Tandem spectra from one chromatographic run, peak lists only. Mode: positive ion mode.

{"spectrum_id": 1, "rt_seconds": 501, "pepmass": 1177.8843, "ms2": {"786.5941": 430, "785.5908": 885, "376.2914": 406, "375.2885": 1488, "359.2837": 275, "358.2815": 2463, "357.2791": 10000, "339.2673": 565}}

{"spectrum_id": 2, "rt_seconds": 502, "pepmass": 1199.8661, "ms2": {"808.5762": 693, "807.5721": 1678, "434.2948": 332, "433.2904": 1388, "417.2867": 358, "416.2837": 2808, "415.2810": 10000, "414.2663": 310, "413.2641": 1294}}

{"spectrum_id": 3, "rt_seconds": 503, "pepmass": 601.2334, "ms2": {"580.3181": 1986, "415.2845": 2355, "357.2785": 1775, "337.2765": 2319, "302.0632": 1880, "299.2576": 1827, "295.1386": 1898, "221.1416": 1793, "215.1768": 2003, "211.1505": 1793, "201.0563": 2443, "190.1156": 2126, "188.1039": 1898, "178.1157": 2197, "177.1117": 7012, "168.1052": 2461, "146.0917": 2883, "144.0769": 2039, "134.0872": 1846, "133.0843": 10000, "124.0814": 3955, "102.0666": 4375}}

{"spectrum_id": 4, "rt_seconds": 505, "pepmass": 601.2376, "ms2": {"490.2940": 1858, "430.1815": 1740, "406.2173": 1672, "379.3074": 1841, "357.2723": 2837, "337.2671": 1689, "331.1813": 1605, "315.0536": 1655, "221.1380": 4121, "211.0934": 1707, "188.1017": 1976, "184.0730": 1672, "177.1117": 2957, "166.0868": 1740, "152.0658": 1875, "146.0933": 2196, "138.0333": 2280, "134.0872": 1672, "133.0860": 10000, "124.0801": 2820, "117.0912": 3176, "102.0678": 5322}}

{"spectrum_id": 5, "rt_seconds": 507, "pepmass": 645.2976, "ms2": {"505.2636": 602, "481.2726": 682, "357.2812": 742, "352.1548": 865, "336.1555": 1438, "335.2198": 906, "335.1461": 1647, "334.1436": 10000, "279.2332": 1040, "261.2193": 607, "203.1288": 617, "199.1296": 667, "190.1246": 731, "177.1152": 1606, "175.0949": 642, "155.0996": 761, "146.0945": 911, "144.0767": 1050, "133.0857": 1747, "131.0698": 647, "124.0814": 1418, "102.0668": 1194}}

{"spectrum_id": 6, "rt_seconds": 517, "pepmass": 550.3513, "ms2": {"547.1149": 4153, "532.3043": 5042, "530.3015": 3475, "530.1138": 3983, "512.0944": 4788, "511.0904": 4449, "329.2137": 3898, "292.1501": 4322, "277.0947": 3686, "233.0678": 3814, "221.1350": 4195, "210.1105": 3390, "201.1641": 4703, "192.0984": 3771, "177.1097": 8305, "161.0690": 3983, "160.0449": 5593, "155.1029": 3771, "144.0769": 7415, "124.0813": 10000, "115.0745": 6568, "102.0659": 7966}}

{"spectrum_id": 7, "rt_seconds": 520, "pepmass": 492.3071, "ms2": {"490.3477": 3577, "341.2844": 2351, "339.2670": 1470, "323.2705": 1906, "290.1355": 1730, "236.0884": 1747, "218.0772": 1823, "201.1611": 1453, "184.0713": 10000, "177.1252": 1377, "165.0886": 1553, "163.1447": 1823, "159.1169": 1293, "154.0485": 1436, "149.1293": 1494, "145.0992": 1578, "136.0379": 1663, "133.0997": 1628, "121.0992": 1335, "119.0832": 1318, "109.0995": 1494, "104.1046": 1890}}

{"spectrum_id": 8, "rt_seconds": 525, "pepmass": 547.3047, "ms2": {"533.3044": 1002, "532.3008": 6079, "530.2576": 1821, "528.0983": 1594, "522.2827": 1448, "520.2830": 1515, "510.3242": 994, "510.0923": 1888, "493.3117": 2954, "492.3101": 10000, "382.1981": 1395, "340.2699": 1718, "339.2668": 2979, "330.1631": 1201, "321.2557": 1876, "257.1861": 1089, "236.0909": 2632, "215.1784": 1559, "177.1119": 1197, "154.0462": 891, "147.1154": 1077, "102.0658": 990}}

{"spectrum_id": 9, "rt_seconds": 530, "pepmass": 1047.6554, "ms2": {"522.3400": 455, "521.3385": 2795, "520.3356": 10000, "502.3246": 473, "184.0719": 1677, "104.1058": 934}}

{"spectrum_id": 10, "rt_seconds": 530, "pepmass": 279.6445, "ms2": {"240.0238": 710, "228.9780": 978, "226.0142": 710, "217.9848": 797, "216.9756": 1609, "198.9662": 1616, "184.0711": 10000, "180.9542": 1278, "172.9571": 678, "169.0541": 694, "163.9532": 820, "163.0135": 781, "162.9434": 3960, "154.9382": 1080, "149.0216": 1175, "139.0343": 978, "136.9289": 3020, "135.9223": 781, "124.9982": 2256, "118.9205": 1340, "112.9897": 2452, "104.1076": 2272}}

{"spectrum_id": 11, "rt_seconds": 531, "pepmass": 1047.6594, "ms2": {"522.3431": 395, "521.3425": 3535, "520.3386": 10000, "502.3271": 538, "492.3079": 231, "184.0720": 2394, "104.1059": 833}}

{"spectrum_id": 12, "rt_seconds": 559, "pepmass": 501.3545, "ms2": {"501.3540": 10000, "499.4207": 423, "499.3737": 414, "498.2328": 419, "459.2480": 798, "444.1740": 1042, "405.1711": 536, "404.1753": 419, "390.2617": 388, "382.9255": 380, "381.2010": 406, "380.1904": 554, "379.1851": 2073, "378.1896": 406, "337.1414": 751, "305.1113": 393, "278.1310": 432, "185.0803": 502, "151.0479": 384, "139.0495": 585, "133.0793": 450, "102.0682": 419}}

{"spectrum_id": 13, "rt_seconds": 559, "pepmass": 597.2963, "ms2": {"551.3035": 1562, "493.2679": 1458, "339.2890": 3074, "312.1594": 4900, "287.1408": 1458, "286.1433": 10000, "236.1255": 1405, "227.0703": 6865, "218.1153": 1869, "218.0979": 1436, "210.1167": 1742, "201.0534": 8481, "199.0739": 1436, "177.1113": 3992, "168.1039": 1932, "166.0884": 3083, "144.0781": 4741, "137.0620": 1458, "134.0895": 1996, "133.0854": 6387, "124.0796": 3169, "102.0673": 3389}}

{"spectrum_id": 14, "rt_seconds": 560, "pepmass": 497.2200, "ms2": {"497.2178": 4028, "406.1747": 2595, "405.1648": 2783, "404.1622": 6147, "381.2042": 1368, "380.1999": 3240, "379.1859": 3540, "378.1847": 10000, "360.1725": 886, "346.1247": 724, "338.1518": 3367, "336.1364": 2637, "320.1425": 1150, "306.1216": 1191, "305.1158": 958, "304.1099": 2092, "278.1317": 2776, "276.1157": 1158, "238.0995": 1973, "184.0712": 3691, "165.0887": 988, "104.1059": 1392}}

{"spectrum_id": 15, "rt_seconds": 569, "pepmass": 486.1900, "ms2": {"449.3260": 2393, "448.3223": 3274, "367.1824": 2393, "349.1829": 1838, "314.2704": 4333, "313.2726": 10000, "272.1684": 1814, "243.2123": 2747, "241.1861": 2115, "231.1852": 1788, "218.1252": 1838, "217.1566": 3250, "184.0681": 2922, "180.1012": 1788, "175.1489": 2015, "175.1036": 2343, "165.1223": 1788, "164.0640": 1814, "153.8775": 2317, "133.0938": 2822, "110.0579": 3855, "98.9836": 3955}}

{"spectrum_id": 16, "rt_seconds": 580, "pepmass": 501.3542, "ms2": {"501.3522": 10000, "499.3725": 2361, "380.2086": 684, "338.1624": 643, "337.2011": 1089, "320.1456": 482, "295.1351": 517, "280.1579": 580, "276.1202": 489, "242.1192": 517, "238.0986": 984, "203.1718": 538, "187.0791": 538, "168.1062": 503, "156.0207": 489, "149.0510": 510, "144.0764": 908, "139.0522": 894, "133.0837": 1131, "124.0815": 565, "102.0872": 475, "102.0691": 706}}

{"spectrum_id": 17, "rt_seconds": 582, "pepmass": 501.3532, "ms2": {"501.3526": 10000, "499.3716": 1608, "499.3381": 1366, "498.3269": 526, "456.2462": 526, "454.5324": 477, "450.3172": 453, "433.2616": 544, "415.2474": 483, "406.1747": 810, "338.1502": 604, "337.2012": 490, "319.1962": 477, "289.1564": 459, "274.0728": 447, "205.0160": 453, "196.0919": 477, "192.8294": 465, "177.1169": 459, "163.1549": 490, "144.0795": 882, "133.0836": 1063}}

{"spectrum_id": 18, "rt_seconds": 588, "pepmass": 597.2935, "ms2": {"595.3506": 1808, "512.2006": 1550, "313.1603": 1648, "312.1577": 3333, "287.1472": 2656, "286.1414": 5044, "260.1238": 1550, "232.1272": 2952, "228.0696": 1587, "227.0682": 4858, "221.1470": 1882, "199.0756": 2140, "192.1004": 3469, "188.1014": 1832, "177.1109": 3555, "169.0596": 2350, "166.0887": 2769, "146.0918": 2729, "144.0748": 5181, "135.0413": 2300, "133.0853": 10000, "102.0659": 1943}}

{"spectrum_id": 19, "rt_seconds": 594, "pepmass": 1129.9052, "ms2": {"361.3018": 300, "360.2987": 2573, "359.2956": 10000, "342.2878": 323, "341.2845": 1214, "323.2734": 401, "263.2001": 238, "249.1858": 287, "245.2261": 239, "237.1842": 215, "223.1691": 247, "209.1535": 300, "195.1376": 382, "191.1795": 223, "177.1633": 255, "169.1220": 282, "163.1477": 262, "149.1324": 283}}

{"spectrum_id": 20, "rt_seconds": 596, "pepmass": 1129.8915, "ms2": {"361.2981": 374, "360.2945": 2515, "359.2918": 10000, "342.2851": 340, "341.2812": 1572, "324.2748": 210, "323.2702": 533, "277.2124": 238, "263.1982": 315, "249.1822": 276, "245.2236": 452, "235.1676": 285, "223.1663": 266, "195.1354": 346, "191.1776": 259, "181.1193": 219, "177.1615": 265, "169.1215": 453, "163.1467": 330, "149.1309": 319}}

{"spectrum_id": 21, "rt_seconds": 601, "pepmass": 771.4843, "ms2": {"771.4855": 10000, "657.3659": 1168, "457.3270": 1065, "399.2888": 5532, "398.2787": 1191, "397.2729": 1707, "357.2726": 2681, "265.1630": 1317, "254.1485": 1534, "232.1264": 1077, "221.1349": 1810, "221.1123": 1122, "210.1201": 1547, "188.1022": 2039, "177.1090": 1787, "166.0882": 3127, "161.1332": 1008, "144.0771": 1512, "133.0857": 2693, "124.0837": 1351, "109.1040": 1260, "102.0670": 1638}}

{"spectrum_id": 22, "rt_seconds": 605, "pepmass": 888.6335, "ms2": {"514.3429": 229, "513.3386": 853, "512.3355": 3032, "496.3322": 622, "495.3289": 3291, "494.3260": 10000, "342.2858": 564, "341.2835": 1891, "330.1721": 311, "324.2769": 289, "323.2716": 904, "154.0497": 213}}

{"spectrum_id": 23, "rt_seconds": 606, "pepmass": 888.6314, "ms2": {"513.3387": 981, "512.3359": 2461, "496.3310": 615, "495.3287": 3066, "494.3259": 10000, "342.2864": 545, "341.2828": 1394, "324.2762": 200, "323.2722": 474, "236.0906": 237}}

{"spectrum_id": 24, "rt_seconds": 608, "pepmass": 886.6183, "ms2": {"513.3401": 848, "512.3358": 2656, "496.3320": 958, "495.3286": 3936, "494.3264": 10000, "342.2867": 489, "341.2827": 1912, "332.1781": 223, "324.2764": 224, "323.2722": 804}}

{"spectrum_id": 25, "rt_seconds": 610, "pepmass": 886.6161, "ms2": {"535.3217": 981, "534.3183": 4016, "522.8042": 332, "514.3311": 277, "513.3389": 983, "512.3347": 2588, "496.3309": 538, "495.3947": 291, "495.3278": 3384, "494.3250": 10000, "412.2480": 285, "377.2562": 284, "376.2523": 339, "375.2496": 3250, "342.2890": 524, "341.2840": 2035, "330.1705": 303, "324.2721": 299, "323.2715": 945, "307.2638": 348, "154.0494": 404, "95.0854": 223}}

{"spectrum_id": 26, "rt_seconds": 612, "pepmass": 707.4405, "ms2": {"586.3058": 4580, "569.3102": 3718, "568.2925": 4458, "550.2835": 3030, "495.3245": 4458, "494.3248": 9160, "353.2607": 2759, "341.2795": 5664, "334.1559": 2932, "333.1530": 3523, "307.2654": 4607, "254.1386": 2957, "221.1368": 3892, "188.1058": 5298, "177.1081": 7437, "168.1070": 3228, "166.0881": 4409, "161.1314": 2783, "146.0937": 3718, "133.0855": 10000, "124.0814": 9238, "102.0652": 7046}}

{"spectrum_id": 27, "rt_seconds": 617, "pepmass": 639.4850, "ms2": {"639.4835": 1183, "581.3235": 1069, "376.2439": 840, "375.2404": 2617, "358.2312": 1594, "357.2302": 10000, "340.2247": 2031, "339.2191": 6108, "339.1737": 1096, "321.2088": 2192, "232.1249": 1029, "221.1351": 1224, "190.1192": 1324, "188.1018": 1903, "177.1088": 3086, "166.0877": 1500, "154.0476": 767, "146.0929": 1217, "144.0766": 1836, "133.0849": 3921, "124.0793": 1130, "102.0666": 1056}}

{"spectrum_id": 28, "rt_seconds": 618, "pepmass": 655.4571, "ms2": {"375.2493": 1215, "356.1943": 2961, "355.1919": 10000, "353.2658": 1137, "338.1837": 1946, "337.1813": 8774, "335.1673": 1654, "301.1400": 1478, "283.2613": 2563, "265.2526": 3059, "261.2200": 5923, "247.2404": 1881, "243.2077": 1299, "177.1111": 1881, "166.0887": 1331, "163.1465": 1197, "153.1241": 1183, "149.1316": 1428, "144.0756": 1257, "135.1161": 1174, "133.0856": 2815, "102.0670": 1183}}

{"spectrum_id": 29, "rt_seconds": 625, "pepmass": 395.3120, "ms2": {"395.3080": 6373, "377.0352": 2243, "364.0985": 2774, "355.1934": 3982, "337.1817": 10000, "336.2877": 1859, "335.1669": 5163, "333.1486": 2361, "314.8112": 1888, "303.1867": 2154, "269.2143": 1888, "235.1460": 1918, "224.0449": 2005, "189.0117": 2685, "179.0231": 1947, "176.1376": 2272, "174.9894": 2685, "166.0099": 2065, "155.9879": 1918, "145.0210": 1859, "131.0870": 1859, "131.0017": 2094}}

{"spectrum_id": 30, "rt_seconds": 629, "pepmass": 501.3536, "ms2": {"501.3537": 10000, "499.3738": 1340, "499.3349": 545, "483.3781": 744, "452.2681": 486, "433.8718": 515, "425.7167": 501, "413.2346": 699, "406.6788": 508, "406.1762": 508, "393.2231": 537, "341.2451": 530, "338.1604": 692, "243.1224": 648, "236.0950": 545, "209.0820": 479, "201.1652": 486, "177.1121": 634, "174.0768": 589, "146.0957": 530, "144.0740": 508, "133.0860": 898}}

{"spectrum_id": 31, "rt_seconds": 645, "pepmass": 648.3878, "ms2": {"627.3452": 2058, "566.2463": 2212, "435.2134": 2345, "391.1960": 2080, "355.2102": 2389, "322.2563": 2013, "309.2769": 2920, "287.1487": 2190, "265.1715": 2345, "232.1300": 4492, "221.1344": 2566, "210.1153": 4292, "199.0901": 2168, "188.1019": 6880, "177.1100": 7944, "168.1037": 2744, "166.0900": 8560, "146.0938": 4226, "144.0767": 6128, "143.0650": 3496, "133.0839": 10000, "124.0789": 7676}}

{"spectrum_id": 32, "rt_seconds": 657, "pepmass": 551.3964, "ms2": {"532.2989": 2649, "525.2784": 2400, "374.7581": 2825, "374.2558": 6948, "358.1734": 2300, "338.2055": 3250, "337.2047": 5576, "319.1960": 6426, "263.2411": 2876, "243.1393": 4175, "237.8424": 2250, "206.1221": 4600, "199.0930": 2100, "197.1184": 5698, "188.1011": 2749, "177.1104": 4050, "166.0901": 2200, "163.1488": 3025, "146.0907": 2100, "131.0006": 4524, "124.0801": 10000, "102.0673": 2749}}

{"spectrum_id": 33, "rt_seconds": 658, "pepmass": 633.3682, "ms2": {"507.2907": 3196, "377.2586": 2261, "375.1959": 2087, "350.1754": 2065, "337.2057": 2217, "331.1754": 2478, "327.2227": 1891, "265.1548": 2130, "255.1455": 2283, "254.1376": 2935, "250.8054": 2827, "232.1222": 3391, "210.1125": 4587, "188.1037": 5850, "177.1114": 9502, "175.0926": 2783, "166.0905": 10000, "146.0935": 4871, "144.0770": 7935, "133.0850": 7520, "124.0794": 7065, "102.0657": 3391}}

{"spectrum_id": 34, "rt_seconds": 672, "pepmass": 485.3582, "ms2": {"485.3568": 10000, "482.3711": 1047, "441.1780": 933, "385.1383": 975, "340.2992": 990, "328.1442": 961, "317.1629": 1234, "305.2330": 1047, "207.1061": 904, "177.1104": 1434, "166.0932": 961, "165.0932": 1105, "164.9056": 1148, "163.1186": 975, "158.9641": 1133, "151.1506": 875, "149.1387": 918, "144.0774": 961, "139.0519": 918, "136.0377": 975, "133.0840": 1033, "131.0601": 1292}}

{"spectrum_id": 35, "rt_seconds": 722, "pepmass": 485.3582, "ms2": {"485.3622": 10000, "483.4057": 776, "453.1322": 816, "443.3311": 842, "442.2715": 1395, "438.2106": 1118, "414.8621": 698, "397.2669": 921, "337.0620": 1263, "315.1826": 737, "307.8573": 789, "261.9463": 829, "225.1628": 698, "223.0767": 908, "219.0309": 710, "210.8511": 698, "155.9909": 750, "152.0342": 987, "139.0520": 763, "133.0857": 961, "117.0686": 710, "107.0838": 737}}

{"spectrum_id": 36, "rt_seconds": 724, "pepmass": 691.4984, "ms2": {"691.4946": 10000, "669.3668": 1720, "485.3531": 2079, "427.2248": 1577, "422.2793": 1523, "287.1485": 1846, "254.1380": 1774, "232.1264": 2205, "225.0611": 1559, "221.1333": 1703, "210.1189": 2563, "199.0965": 2079, "184.0765": 1542, "177.1099": 7544, "168.1059": 2133, "166.0874": 3459, "149.0853": 2186, "144.0764": 3154, "133.0873": 4158, "124.0768": 3889, "122.0608": 2347, "102.0673": 3010}}

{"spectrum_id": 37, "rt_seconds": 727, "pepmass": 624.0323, "ms2": {"624.0305": 437, "622.0300": 10000, "558.0159": 329, "541.0052": 358, "540.0029": 1433, "477.9882": 369, "475.9982": 265, "415.9755": 254, "393.9726": 497, "351.9617": 271, "331.9536": 278, "177.1099": 389, "166.0882": 265, "144.0762": 420}}

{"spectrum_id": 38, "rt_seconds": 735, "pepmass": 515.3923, "ms2": {"515.3892": 10000, "513.3798": 1046, "494.2732": 1218, "386.6803": 995, "357.1461": 1149, "350.1040": 1029, "342.2819": 1578, "271.0476": 1063, "255.7768": 1098, "249.8886": 1115, "238.0786": 1132, "231.1129": 1029, "188.1058": 1183, "187.0930": 1029, "175.1538": 1080, "175.0318": 1166, "160.0380": 1063, "159.1219": 1166, "152.0609": 1321, "122.9738": 995, "121.1029": 1149, "95.0877": 1115}}

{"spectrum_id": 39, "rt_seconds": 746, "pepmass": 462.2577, "ms2": {"462.2606": 5068, "448.1488": 1104, "420.2764": 1377, "419.2726": 2891, "418.3385": 1150, "418.2686": 10000, "401.3025": 938, "385.0840": 953, "307.8329": 1135, "263.0251": 878, "245.0361": 938, "215.1212": 892, "205.1208": 1014, "194.9807": 1059, "185.1138": 938, "165.0950": 3479, "163.1466": 1014, "163.1109": 908, "150.1382": 999, "149.1292": 999, "147.1188": 938, "136.0726": 1074}}

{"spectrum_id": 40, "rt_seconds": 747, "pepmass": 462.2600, "ms2": {"462.2598": 5776, "446.3875": 1088, "442.3524": 1199, "419.2732": 4226, "418.2670": 10000, "362.1610": 1088, "358.1957": 1125, "327.2341": 1199, "323.2729": 1218, "242.1107": 1125, "239.1138": 1125, "217.0322": 1199, "202.0916": 1458, "185.1301": 1088, "170.0686": 1181, "157.9859": 1439, "157.0130": 1236, "155.0168": 1328, "130.0656": 1144, "129.1015": 1310, "105.0673": 1844, "95.0842": 1421}}

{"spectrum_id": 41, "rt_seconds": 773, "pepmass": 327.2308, "ms2": {"327.2312": 10000, "265.8842": 768, "261.1795": 1234, "249.0146": 718, "241.2129": 718, "238.8724": 693, "233.0163": 743, "231.8949": 693, "230.1728": 731, "228.8989": 781, "223.8893": 706, "217.8776": 856, "215.9250": 818, "184.9878": 768, "156.9964": 768, "154.0466": 731, "145.1014": 693, "141.0831": 768, "139.1115": 844, "121.1082": 781, "117.9787": 756, "117.9590": 743}}

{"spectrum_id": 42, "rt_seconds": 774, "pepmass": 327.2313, "ms2": {"327.2310": 10000, "325.3296": 993, "270.1342": 1370, "261.8997": 1182, "243.9033": 1130, "235.8976": 2209, "233.9010": 1576, "233.0467": 1044, "231.1722": 1061, "230.8791": 2174, "228.9003": 1541, "220.8681": 1165, "215.8901": 2089, "203.8685": 1165, "192.8810": 1301, "186.2216": 993, "181.0939": 1044, "163.1121": 1113, "146.1017": 1061, "124.0860": 976, "123.1313": 1078, "109.1015": 1250}}

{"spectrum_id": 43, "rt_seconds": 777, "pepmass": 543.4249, "ms2": {"543.4234": 10000, "529.1068": 966, "528.1103": 1614, "510.0930": 1573, "499.1061": 1058, "492.0812": 926, "484.2091": 992, "461.1038": 886, "450.7477": 900, "443.0663": 886, "375.2331": 1111, "331.0227": 847, "278.0785": 1005, "232.1371": 1918, "178.1223": 966, "177.1105": 1270, "163.0183": 939, "149.0743": 886, "144.0752": 912, "137.0491": 1111, "111.0745": 979, "102.0699": 1031}}

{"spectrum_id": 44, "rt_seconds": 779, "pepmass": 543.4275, "ms2": {"543.4285": 10000, "541.3605": 1273, "528.1085": 2922, "510.0929": 2505, "492.0883": 3445, "483.1008": 1357, "471.2529": 1294, "428.2297": 1294, "406.3295": 1357, "364.0713": 1482, "337.2511": 1711, "222.9236": 1816, "195.0649": 1294, "188.1044": 1440, "177.1124": 1337, "166.0906": 2505, "165.9318": 1378, "162.0434": 1796, "140.0695": 1252, "133.0839": 1440, "123.0848": 1503, "122.0615": 1503}}

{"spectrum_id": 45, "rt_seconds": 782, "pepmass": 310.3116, "ms2": {"310.3112": 10000, "289.9019": 958, "269.1709": 1085, "247.1358": 1031, "245.2240": 1212, "245.1527": 1157, "215.8839": 1067, "202.0782": 1212, "200.0884": 1085, "197.1217": 1121, "194.0972": 1085, "189.0050": 1338, "177.0875": 1302, "173.0635": 1338, "169.0677": 958, "164.1289": 1447, "163.1474": 1013, "155.0027": 1013, "149.0231": 1212, "139.0715": 1067, "121.0315": 1230, "47.9424": 1103}}

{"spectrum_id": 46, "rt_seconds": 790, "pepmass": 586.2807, "ms2": {"584.2703": 638, "509.2765": 281, "343.2222": 368, "313.2002": 289, "302.1588": 976, "301.1538": 4631, "300.1431": 3008, "299.1875": 573, "299.1398": 10000, "289.1483": 592, "288.1468": 1146, "287.1316": 1143, "286.1320": 1700, "285.1168": 372, "271.1459": 771, "269.0999": 641, "253.0990": 285, "228.1262": 330, "227.1209": 847, "210.1194": 304, "190.1790": 304, "144.0790": 756}}

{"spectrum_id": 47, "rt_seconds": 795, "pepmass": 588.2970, "ms2": {"588.2952": 403, "303.1617": 329, "302.1587": 1973, "301.1564": 10000, "299.1414": 451, "289.1523": 482, "288.1481": 1986, "273.1601": 229, "273.1232": 315}}

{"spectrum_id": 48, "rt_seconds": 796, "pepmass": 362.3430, "ms2": {"362.3439": 10000, "321.1442": 1025, "306.3087": 1091, "291.2572": 876, "289.1476": 1058, "278.2469": 1273, "261.1149": 926, "247.2422": 892, "218.9260": 942, "194.1553": 1074, "185.0119": 876, "180.1372": 1339, "180.0065": 1107, "168.1419": 1355, "165.1593": 892, "164.1479": 926, "161.0973": 909, "154.1179": 1868, "138.0886": 1207, "134.1163": 859, "95.0836": 1141, "58.9700": 1124}}

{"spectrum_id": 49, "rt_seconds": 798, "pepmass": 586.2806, "ms2": {"302.1583": 1159, "301.1566": 10000, "300.1435": 345, "299.1408": 758, "289.1504": 416, "288.1473": 3306, "273.1598": 378, "273.1234": 487, "255.1486": 230, "229.1346": 246}}

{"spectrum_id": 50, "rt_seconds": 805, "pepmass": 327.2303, "ms2": {"327.2303": 10000, "271.2033": 557, "261.8953": 785, "256.8924": 566, "256.2662": 757, "251.9117": 748, "243.8792": 1241, "238.8804": 566, "235.8948": 547, "233.8954": 767, "220.8736": 611, "215.8887": 739, "178.9707": 575, "175.1154": 566, "173.1421": 730, "161.0444": 557, "135.1204": 638, "135.0781": 566, "133.0963": 547, "121.1059": 547, "115.9656": 1022, "95.0885": 620}}

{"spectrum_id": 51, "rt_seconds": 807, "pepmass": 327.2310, "ms2": {"327.2302": 10000, "325.3296": 1074, "284.3346": 787, "284.3048": 949, "271.2098": 899, "251.9109": 1311, "235.8949": 1385, "233.9425": 762, "227.8834": 812, "217.8951": 762, "215.8862": 936, "204.8714": 762, "197.9489": 799, "194.8651": 874, "192.8713": 861, "184.2061": 812, "175.8123": 836, "161.1075": 762, "143.0970": 924, "115.1288": 799, "105.0680": 874, "98.9849": 849}}

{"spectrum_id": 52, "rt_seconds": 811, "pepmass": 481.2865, "ms2": {"481.2863": 10000, "479.4395": 798, "479.3603": 958, "479.2263": 838, "478.1862": 811, "443.3754": 784, "438.3587": 825, "426.4260": 851, "374.1454": 825, "356.7616": 851, "316.9938": 864, "309.2522": 917, "300.1271": 851, "295.1512": 838, "239.1058": 958, "226.0627": 811, "200.9865": 838, "187.1161": 878, "149.1300": 931, "149.0911": 905, "132.9908": 878, "101.0604": 1091}}

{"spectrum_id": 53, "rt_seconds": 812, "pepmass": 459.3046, "ms2": {"457.3532": 1818, "441.3227": 1345, "415.2816": 1073, "382.8542": 1273, "348.1849": 1709, "347.1806": 6348, "331.1923": 1255, "305.8152": 1073, "292.1190": 2054, "291.1165": 10000, "258.1141": 1273, "238.1324": 1309, "236.0527": 1637, "235.0537": 4546, "234.8951": 1218, "217.1270": 1109, "201.0485": 1127, "197.0718": 1091, "164.0323": 1091, "161.0167": 1200, "142.0124": 1109, "95.0478": 1164}}

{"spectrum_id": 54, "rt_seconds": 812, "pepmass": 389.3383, "ms2": {"389.3435": 2654, "387.2481": 661, "349.2764": 738, "285.2269": 738, "277.1402": 661, "242.1646": 760, "189.0871": 760, "184.8877": 1079, "180.9867": 705, "180.1000": 826, "180.0786": 672, "161.1303": 837, "157.0088": 782, "152.1527": 771, "152.0522": 760, "151.0294": 793, "150.0290": 683, "149.0240": 10000, "126.1245": 650, "121.0302": 1267, "109.1061": 826, "101.0564": 705}}

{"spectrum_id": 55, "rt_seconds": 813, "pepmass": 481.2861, "ms2": {"481.2885": 10000, "479.3347": 1142, "464.1129": 709, "389.3220": 997, "379.2262": 840, "348.1973": 735, "341.2186": 735, "337.1733": 827, "290.0883": 761, "247.8396": 775, "243.0129": 801, "211.9823": 709, "196.8681": 709, "195.9989": 827, "180.1080": 761, "177.0982": 735, "170.0332": 787, "166.0522": 932, "162.9134": 775, "153.9947": 775, "148.0469": 866, "54.0301": 892}}

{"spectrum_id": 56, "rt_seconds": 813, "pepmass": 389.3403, "ms2": {"389.3418": 1675, "387.3087": 1083, "387.1871": 981, "372.0107": 1049, "367.1842": 947, "344.2841": 1083, "343.1895": 964, "303.0579": 931, "301.2163": 1117, "279.1564": 931, "262.0506": 999, "259.0923": 1066, "217.1563": 1285, "211.0341": 1151, "201.0907": 1015, "174.1112": 1100, "167.0758": 964, "167.0347": 1404, "149.0553": 1032, "149.0246": 10000, "148.9601": 1252, "141.8513": 1117}}

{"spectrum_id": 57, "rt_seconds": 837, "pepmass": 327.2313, "ms2": {"327.2314": 10000, "325.2134": 1088, "287.2042": 482, "261.8943": 521, "256.2660": 463, "255.9026": 592, "235.9015": 785, "233.9024": 1390, "232.8796": 476, "230.8757": 586, "223.7851": 489, "220.8723": 637, "217.8867": 502, "215.8930": 759, "210.8878": 598, "199.1449": 444, "192.8744": 669, "186.2202": 470, "176.0680": 438, "158.9551": 566, "122.1033": 457, "115.9637": 438}}

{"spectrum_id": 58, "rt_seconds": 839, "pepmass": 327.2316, "ms2": {"327.2312": 10000, "325.2172": 822, "295.7185": 523, "285.3128": 492, "275.9807": 576, "275.7727": 515, "261.8997": 576, "259.1877": 523, "243.8898": 600, "238.8837": 792, "238.7986": 569, "233.9024": 1392, "231.8435": 492, "230.8800": 653, "215.8919": 669, "213.1155": 530, "212.1445": 507, "186.0491": 507, "173.1317": 515, "158.9617": 453, "118.9696": 453, "115.9707": 884}}

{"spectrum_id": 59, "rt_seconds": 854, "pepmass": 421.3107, "ms2": {"421.3109": 10000, "419.1390": 792, "417.9231": 741, "377.2164": 1394, "366.3243": 967, "365.2496": 3191, "363.2753": 741, "359.2181": 741, "341.1932": 1005, "321.1389": 1181, "309.1878": 1080, "258.0793": 854, "251.1270": 741, "183.1756": 829, "174.9922": 1105, "168.0357": 767, "155.0303": 729, "151.0124": 1042, "146.9822": 1332, "140.0038": 1005, "106.0687": 829, "96.0875": 716}}

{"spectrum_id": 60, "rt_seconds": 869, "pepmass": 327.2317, "ms2": {"327.2314": 10000, "325.2163": 1920, "325.1811": 952, "261.8978": 1481, "243.8892": 1285, "240.8790": 699, "235.8965": 1180, "234.9041": 814, "233.8998": 1758, "230.8897": 830, "230.8687": 716, "220.8702": 659, "215.8914": 2473, "212.8786": 732, "210.8835": 846, "194.8729": 716, "191.0276": 635, "186.2258": 757, "165.1137": 814, "126.9679": 830, "116.9713": 1204, "115.9637": 862}}

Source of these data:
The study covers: Homo sapiens, Rattus norvegicus
MS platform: maXis
Preparation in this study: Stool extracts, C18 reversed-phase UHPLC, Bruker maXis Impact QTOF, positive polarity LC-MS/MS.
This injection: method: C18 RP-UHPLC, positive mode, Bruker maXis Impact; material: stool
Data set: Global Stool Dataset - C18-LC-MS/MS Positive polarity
